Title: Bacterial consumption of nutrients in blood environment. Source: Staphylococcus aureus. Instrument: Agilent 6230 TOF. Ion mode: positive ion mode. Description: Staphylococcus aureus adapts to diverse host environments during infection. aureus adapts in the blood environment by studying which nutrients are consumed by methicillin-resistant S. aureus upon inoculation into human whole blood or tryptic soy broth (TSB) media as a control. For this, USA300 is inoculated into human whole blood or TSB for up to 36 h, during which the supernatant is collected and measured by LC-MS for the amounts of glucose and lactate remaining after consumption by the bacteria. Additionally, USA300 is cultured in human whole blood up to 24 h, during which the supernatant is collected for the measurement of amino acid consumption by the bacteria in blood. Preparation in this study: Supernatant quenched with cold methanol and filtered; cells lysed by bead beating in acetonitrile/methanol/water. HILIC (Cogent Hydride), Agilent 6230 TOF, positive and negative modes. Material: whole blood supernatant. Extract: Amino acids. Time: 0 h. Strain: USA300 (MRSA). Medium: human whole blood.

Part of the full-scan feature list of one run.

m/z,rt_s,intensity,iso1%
616.454,55,5.3e4,-
546.340,56,8.5e4,-
547.356,56,6.2e4,-
595.496,58,2.9e5,42
317.272,58,1.8e5,19
593.480,58,1.5e5,-
575.467,58,1.2e5,40
559.473,58,7.2e4,-
612.520,58,5.7e4,-
391.290,59,2.6e7,34
521.436,59,4.1e5,27
299.262,59,2.2e5,20
577.484,59,2.0e5,40
597.506,59,1.5e5,38
469.392,59,1.5e5,34
579.496,59,1.1e5,38
281.252,59,1.1e5,-
519.405,59,1.0e5,-
539.433,59,9.7e4,39
537.418,59,8.0e4,39
561.481,59,5.9e4,41
541.440,59,5.7e4,-
363.176,60,1.0e6,22
269.230,60,5.6e5,21
149.024,60,4.1e5,9
421.219,60,3.3e5,46
251.050,60,2.3e5,14
414.274,60,2.2e5,17
725.339,60,1.4e5,45
423.231,60,1.2e5,26
309.093,60,1.2e5,18
535.403,60,9.5e4,-
331.196,61,2.5e6,22
279.164,61,1.2e6,19
167.036,61,1.2e5,-
407.290,61,7.6e4,-
429.371,61,7.1e4,43
303.237,61,6.7e4,25
249.116,61,6.0e4,-
617.477,62,2.6e5,39
563.433,62,1.6e5,37
615.468,62,1.1e5,-
591.463,62,1.0e5,-
449.362,62,9.9e4,31
561.415,62,9.1e4,38
467.376,62,8.1e4,41
633.460,62,7.6e4,43
491.374,62,7.5e4,-
465.366,62,7.0e4,40
297.249,62,6.6e4,-
487.357,62,6.2e4,33
517.387,62,6.0e4,40
447.350,62,5.7e4,31
495.405,62,5.3e4,-
589.449,62,5.1e4,47
619.493,63,3.3e5,38
700.508,63,1.7e5,48
663.457,63,9.0e4,48
713.595,63,8.2e4,48
635.470,63,8.0e4,42
267.182,63,7.7e4,-
354.339,63,5.4e4,-
393.294,64,1.9e6,-
413.271,64,1.0e6,-
454.297,64,9.7e5,29
585.274,64,8.9e5,38
803.545,64,8.4e5,53
520.439,64,7.2e5,-
471.313,64,4.5e5,30
414.266,64,3.1e5,-
429.249,64,2.8e5,28
473.331,64,6.9e4,-
261.150,64,5.8e4,-
492.329,65,3.0e5,-
180.101,65,1.1e5,-
394.204,65,8.8e4,-
743.455,65,6.4e4,50
426.185,65,5.8e4,-
312.166,65,5.1e4,-
376.265,66,1.6e6,27
422.307,66,1.3e6,29
436.322,66,7.2e5,29
286.148,66,4.3e5,21
460.346,66,9.2e4,-
408.293,66,8.6e4,-
407.298,66,5.9e4,-
398.246,67,2.2e6,27
773.495,67,6.1e5,47
394.293,67,4.4e5,18
223.077,67,1.1e5,-
421.324,67,9.6e4,-
199.179,67,8.8e4,-
751.514,67,8.7e4,49
202.146,67,8.5e4,-
789.473,67,7.3e4,52
768.540,67,6.5e4,50
269.122,67,5.9e4,-
264.095,67,5.7e4,-
505.416,68,2.4e6,34
338.346,68,1.1e6,27
